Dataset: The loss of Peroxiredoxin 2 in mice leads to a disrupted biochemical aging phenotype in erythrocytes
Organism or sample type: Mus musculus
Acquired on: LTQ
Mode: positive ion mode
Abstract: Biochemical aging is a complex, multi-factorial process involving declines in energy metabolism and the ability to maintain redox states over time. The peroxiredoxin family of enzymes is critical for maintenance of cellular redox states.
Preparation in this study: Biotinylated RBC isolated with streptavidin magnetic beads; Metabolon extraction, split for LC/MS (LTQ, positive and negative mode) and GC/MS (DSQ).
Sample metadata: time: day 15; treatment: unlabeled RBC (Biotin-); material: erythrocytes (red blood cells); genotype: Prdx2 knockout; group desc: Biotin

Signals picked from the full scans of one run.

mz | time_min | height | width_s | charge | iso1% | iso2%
540.1 | 5.17 | 1.8e4 | 2 | - | - | -
718.5 | 5.17 | 1.7e4 | 5 | - | - | -
505.2 | 5.17 | 1.6e4 | 5 | - | - | -
699.2 | 5.17 | 1.5e4 | 2 | - | - | -
757.5 | 5.17 | 1.0e4 | 2 | - | - | -
398.3 | 5.18 | 5.8e4 | 2 | - | - | -
317.2 | 5.18 | 4.8e4 | 2 | - | - | -
165.0 | 5.18 | 3.9e4 | 98 | - | - | -
407.3 | 5.18 | 3.2e4 | 6 | - | - | -
518.1 | 5.18 | 1.7e4 | 3 | - | - | -
721.3 | 5.18 | 1.7e4 | 3 | - | - | -
175.1 | 5.19 | 4.9e4 | 2 | - | - | -
881.7 | 5.19 | 1.9e4 | 3 | - | - | -
755.3 | 5.19 | 1.9e4 | 3 | - | - | -
601.3 | 5.19 | 1.6e4 | 5 | - | - | -
562.7 | 5.19 | 9.9e3 | 2 | - | - | -
579.3 | 5.19 | 7.9e3 | 3 | - | - | -
466.0 | 5.19 | 5.8e4 | 2 | 1 | 35 | -
408.9 | 5.19 | 5.7e4 | 3 | - | - | -
776.2 | 5.19 | 5.6e4 | 3 | - | - | -
834.5 | 5.19 | 3.0e4 | 4 | - | - | -
743.4 | 5.19 | 3.0e4 | 4 | - | - | -
468.0 | 5.19 | 3.0e4 | 2 | - | - | -
779.4 | 5.19 | 2.9e4 | 1 | - | - | -
488.3 | 5.19 | 2.9e4 | 5 | - | - | -
460.2 | 5.19 | 2.3e4 | 2 | - | - | -
722.7 | 5.19 | 2.2e4 | 1 | - | - | -
797.3 | 5.19 | 2.0e4 | 3 | - | - | -
837.5 | 5.19 | 2.0e4 | 5 | - | - | -
534.2 | 5.19 | 1.9e4 | 3 | - | - | -
461.2 | 5.19 | 1.9e4 | 3 | - | - | -
676.0 | 5.19 | 1.8e4 | 4 | - | - | -
674.8 | 5.19 | 1.1e4 | 3 | - | - | -
340.5 | 5.20 | 6.7e4 | 2 | - | - | -
658.3 | 5.20 | 3.3e4 | 2 | - | - | -
556.3 | 5.20 | 3.2e4 | 6 | - | - | -
458.1 | 5.20 | 2.8e4 | 2 | - | - | -
903.8 | 5.20 | 2.6e4 | 7 | - | - | -
736.2 | 5.20 | 2.6e4 | 2 | - | - | -
689.2 | 5.20 | 2.1e4 | 3 | - | - | -
644.7 | 5.20 | 1.7e4 | 3 | - | - | -
580.5 | 5.20 | 1.5e4 | 5 | - | - | -
738.0 | 5.20 | 1.5e4 | 3 | - | - | -
489.4 | 5.21 | 5.7e4 | 2 | - | - | -
341.2 | 5.21 | 5.4e4 | 2 | - | - | -
793.6 | 5.21 | 5.3e4 | 3 | - | - | -
776.7 | 5.21 | 4.5e4 | 4 | - | - | -
741.3 | 5.21 | 2.6e4 | 2 | - | - | -
485.5 | 5.21 | 2.5e4 | 2 | - | - | -
543.4 | 5.21 | 2.4e4 | 4 | - | - | -
536.1 | 5.21 | 1.9e4 | 8 | - | - | -
562.5 | 5.21 | 1.9e4 | 3 | - | - | -
650.5 | 5.21 | 1.6e4 | 4 | - | - | -
501.1 | 5.21 | 1.6e4 | 4 | - | - | -
740.0 | 5.21 | 4.6e4 | 2 | - | - | -
780.1 | 5.21 | 4.5e4 | 3 | - | - | -
800.3 | 5.21 | 3.8e4 | 2 | 1 | 64 | -
475.4 | 5.21 | 2.2e4 | 3 | - | - | -
818.3 | 5.21 | 1.7e4 | 5 | - | - | -
789.9 | 5.21 | 1.6e4 | 4 | - | - | -
730.0 | 5.21 | 1.5e4 | 7 | - | - | -
849.8 | 5.21 | 1.5e4 | 3 | - | - | -
878.9 | 5.21 | 7.7e3 | 2 | - | - | -
320.1 | 5.22 | 6.8e4 | 1 | - | - | -
245.3 | 5.22 | 5.7e4 | 6 | - | - | -
235.2 | 5.22 | 4.0e4 | 4 | - | - | -
456.0 | 5.22 | 2.3e4 | 4 | - | - | -
495.2 | 5.22 | 1.4e4 | 3 | - | - | -
790.4 | 5.23 | 6.2e4 | 2 | - | - | -
812.2 | 5.23 | 2.9e4 | 8 | - | - | -
679.5 | 5.23 | 2.8e4 | 3 | - | - | -
290.1 | 5.23 | 2.6e4 | 3 | - | - | -
808.2 | 5.23 | 2.4e4 | 3 | - | - | -
517.4 | 5.23 | 1.7e4 | 9 | - | - | -
565.4 | 5.23 | 1.6e4 | 13 | - | - | -
469.6 | 5.23 | 1.3e4 | 3 | - | - | -
411.9 | 5.23 | 6.0e4 | 4 | - | - | -
550.8 | 5.23 | 3.1e4 | 7 | - | - | -
774.6 | 5.23 | 3.0e4 | 2 | - | - | -
237.3 | 5.23 | 2.9e4 | 4 | - | - | -
822.2 | 5.23 | 2.5e4 | 3 | 1 | 60 | -
502.2 | 5.23 | 2.2e4 | 4 | - | - | -
690.4 | 5.23 | 2.0e4 | 4 | - | - | -
553.2 | 5.23 | 1.7e4 | 2 | - | - | -
250.3 | 5.23 | 1.6e4 | 16 | - | - | -
656.7 | 5.23 | 1.5e4 | 2 | - | - | -
757.6 | 5.23 | 1.3e4 | 3 | - | - | -
904.2 | 5.23 | 1.3e4 | 5 | - | - | -
876.4 | 5.23 | 1.2e4 | 2 | - | - | -
139.1 | 5.23 | 8.5e3 | 4 | - | - | -
345.1 | 5.24 | 6.2e4 | 4 | - | - | -
440.0 | 5.24 | 6.0e4 | 3 | - | - | -
259.3 | 5.24 | 5.4e4 | 4 | - | - | -
363.2 | 5.24 | 4.5e4 | 3 | - | - | -
293.1 | 5.24 | 3.6e4 | 3 | - | - | -
157.2 | 5.24 | 3.0e4 | 14 | - | - | -
249.2 | 5.24 | 3.0e4 | 12 | - | - | -
211.2 | 5.24 | 2.9e4 | 6 | - | - | -
339.2 | 5.24 | 2.9e4 | 19 | - | - | -
264.3 | 5.24 | 2.4e4 | 2 | - | - | -
787.4 | 5.24 | 1.9e4 | 14 | - | - | -
706.4 | 5.24 | 1.5e4 | 7 | - | - | -
730.5 | 5.24 | 1.3e4 | 4 | - | - | -
145.2 | 5.24 | 1.1e4 | 7 | - | - | -
514.1 | 5.24 | 9.8e3 | 2 | - | - | -
771.4 | 5.24 | 8.8e3 | 2 | - | - | -
673.6 | 5.24 | 8.6e3 | 3 | - | - | -
213.2 | 5.25 | 7.0e4 | 6 | - | - | -
258.1 | 5.25 | 6.9e4 | 2 | - | - | -
358.1 | 5.25 | 5.9e4 | 2 | - | - | -
407.5 | 5.25 | 4.8e4 | 4 | - | - | -
660.3 | 5.25 | 4.7e4 | 2 | 1 | 61 | 24
242.3 | 5.25 | 3.8e4 | 4 | - | - | -
241.2 | 5.25 | 3.7e4 | 2 | - | - | -
265.3 | 5.25 | 3.6e4 | 2 | - | - | -
263.2 | 5.25 | 2.3e4 | 5 | - | - | -
813.1 | 5.25 | 2.3e4 | 4 | - | - | -
841.2 | 5.25 | 1.8e4 | 2 | - | - | -
491.4 | 5.25 | 1.6e4 | 4 | - | - | -
561.5 | 5.25 | 1.3e4 | 2 | - | - | -
378.3 | 5.25 | 1.3e4 | 3 | - | - | -
890.3 | 5.25 | 1.0e4 | 3 | - | - | -
365.2 | 5.25 | 5.9e4 | 1 | - | - | -
334.2 | 5.25 | 2.8e4 | 11 | - | - | -
453.3 | 5.25 | 2.4e4 | 3 | - | - | -
595.3 | 5.25 | 2.3e4 | 3 | - | - | -
758.4 | 5.25 | 2.2e4 | 3 | - | - | -
694.3 | 5.25 | 2.0e4 | 2 | - | - | -
684.6 | 5.25 | 2.0e4 | 3 | - | - | -
557.4 | 5.25 | 1.9e4 | 4 | - | - | -
266.3 | 5.25 | 1.8e4 | 4 | - | - | -
591.2 | 5.25 | 1.8e4 | 2 | - | - | -
610.1 | 5.25 | 1.8e4 | 2 | - | - | -
186.2 | 5.26 | 2.6e4 | 6 | - | - | -
463.4 | 5.26 | 2.6e4 | 6 | - | - | -
586.3 | 5.26 | 1.2e4 | 4 | - | - | -
252.3 | 5.26 | 1.0e4 | 6 | - | - | -
806.0 | 5.26 | 4.8e4 | 4 | - | - | -
449.7 | 5.26 | 4.8e4 | 3 | - | - | -
810.4 | 5.26 | 4.3e4 | 9 | - | - | -
255.2 | 5.26 | 4.2e4 | 2 | - | - | -
838.4 | 5.26 | 3.8e4 | 3 | - | - | -
231.2 | 5.26 | 2.7e4 | 14 | - | - | -
759.2 | 5.26 | 1.9e4 | 2 | - | - | -
843.8 | 5.26 | 1.7e4 | 4 | - | - | -
782.0 | 5.26 | 1.7e4 | 3 | - | - | -
735.6 | 5.26 | 1.3e4 | 6 | - | - | -
673.2 | 5.26 | 1.3e4 | 4 | - | - | -
574.3 | 5.26 | 1.2e4 | 5 | - | - | -
635.3 | 5.26 | 1.2e4 | 6 | - | - | -
555.4 | 5.26 | 1.1e4 | 4 | - | - | -
826.8 | 5.26 | 9.6e3 | 2 | - | - | -
839.2 | 5.27 | 7.1e4 | 5 | 1 | 52 | -
281.2 | 5.27 | 2.8e4 | 16 | - | - | -
511.4 | 5.27 | 2.3e4 | 2 | - | - | -
133.1 | 5.27 | 2.0e4 | 23 | - | - | -
620.3 | 5.27 | 2.0e4 | 3 | - | - | -
704.6 | 5.27 | 1.8e4 | 3 | - | - | -
683.4 | 5.27 | 1.8e4 | 2 | - | - | -
670.6 | 5.27 | 1.5e4 | 4 | - | - | -
461.1 | 5.27 | 1.5e4 | 3 | - | - | -
193.2 | 5.27 | 1.5e4 | 6 | - | - | -
725.8 | 5.27 | 1.4e4 | 5 | - | - | -
807.4 | 5.27 | 1.2e4 | 3 | - | - | -
575.3 | 5.27 | 1.2e4 | 4 | - | - | -
438.4 | 5.28 | 7.0e4 | 5 | - | - | -
572.3 | 5.28 | 5.2e4 | 2 | - | - | -
267.2 | 5.28 | 3.8e4 | 4 | - | - | -
239.2 | 5.28 | 3.7e4 | 15 | - | - | -
195.2 | 5.28 | 3.7e4 | 6 | - | - | -
155.1 | 5.28 | 2.1e4 | 5 | - | - | -
784.7 | 5.28 | 1.8e4 | 2 | - | - | -
669.3 | 5.28 | 1.4e4 | 5 | - | - | -
882.5 | 5.28 | 1.3e4 | 6 | - | - | -
693.4 | 5.28 | 1.2e4 | 4 | - | - | -
866.9 | 5.29 | 5.3e4 | 5 | 1 | 82 | -
371.4 | 5.29 | 4.6e4 | 2 | - | - | -
751.4 | 5.29 | 4.1e4 | 6 | - | - | -
788.5 | 5.29 | 3.0e4 | 8 | - | - | -
878.5 | 5.29 | 2.9e4 | 4 | - | - | -
746.8 | 5.29 | 2.7e4 | 4 | - | - | -
875.9 | 5.29 | 2.3e4 | 6 | - | - | -
641.4 | 5.29 | 2.1e4 | 4 | - | - | -
528.1 | 5.29 | 1.6e4 | 3 | - | - | -
176.2 | 5.29 | 1.6e4 | 3 | - | - | -
847.7 | 5.29 | 1.3e4 | 3 | - | - | -
867.1 | 5.29 | 7.1e4 | 4 | 1 | 62 | -
829.5 | 5.29 | 6.9e4 | 5 | 1 | 80 | -
713.2 | 5.29 | 6.5e4 | 1 | - | - | -
295.3 | 5.29 | 6.4e4 | 2 | - | - | -
412.3 | 5.29 | 6.4e4 | 4 | - | - | -
289.4 | 5.29 | 6.0e4 | 2 | - | - | -
714.3 | 5.29 | 5.4e4 | 2 | 1 | 30 | -
880.6 | 5.29 | 2.4e4 | 4 | - | - | -
789.2 | 5.29 | 2.0e4 | 5 | - | - | -
552.4 | 5.29 | 1.9e4 | 4 | - | - | -
740.5 | 5.29 | 1.8e4 | 4 | - | - | -
701.5 | 5.29 | 1.6e4 | 5 | - | - | -
561.8 | 5.29 | 1.2e4 | 3 | - | - | -
642.9 | 5.29 | 9.1e3 | 3 | - | - | -
